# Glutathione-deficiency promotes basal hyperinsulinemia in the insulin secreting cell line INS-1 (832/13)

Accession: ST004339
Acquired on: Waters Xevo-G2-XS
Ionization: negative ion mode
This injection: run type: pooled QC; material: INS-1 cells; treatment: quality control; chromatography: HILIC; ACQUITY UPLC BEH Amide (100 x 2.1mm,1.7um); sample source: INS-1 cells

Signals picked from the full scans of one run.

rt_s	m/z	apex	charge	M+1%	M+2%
296	564.223	1.6e4	-	-	-
296	603.234	8.0e3	-	-	-
296	128.034	2.4e4	1	6	-
296	212.223	7.8e3	-	-	-
296	490.183	7.5e3	1	25	-
296	180.066	6.6e3	-	-	-
297	498.791	8.0e4	-	-	-
297	501.170	1.9e4	1	6	-
297	644.263	6.3e3	-	-	-
297	372.145	6.3e3	-	-	-
297	671.264	5.8e3	-	-	-
297	259.073	7.4e4	-	-	-
297	839.259	4.6e4	1	29	18
297	295.050	2.5e4	-	-	-
297	292.140	1.7e4	1	13	-
297	130.086	1.7e4	1	7	-
297	519.152	1.2e4	1	21	-
297	1099.342	1.2e4	-	-	-
297	360.071	1.1e4	-	-	-
297	337.046	1.0e4	-	-	-
297	297.048	9.1e3	-	-	-
297	384.086	8.9e3	-	-	-
297	562.114	8.7e3	-	-	-
297	201.023	8.4e3	-	-	-
297	573.225	7.7e3	1	35	-
297	172.096	6.2e3	-	-	-
297	586.206	5.5e3	-	-	-
297	306.081	9.3e4	-	-	-
297	462.187	4.7e4	-	-	-
297	307.077	4.0e4	-	-	-
297	921.261	2.0e4	-	-	-
297	432.177	1.9e4	-	-	-
297	374.143	1.8e4	1	16	-
297	341.076	1.3e4	-	-	-
297	134.046	1.3e4	-	-	-
297	423.078	1.0e4	-	-	-
297	1003.261	8.3e3	-	-	-
297	257.057	8.3e3	-	-	-
298	743.183	7.2e4	1	22	11
298	319.420	5.0e4	-	-	-
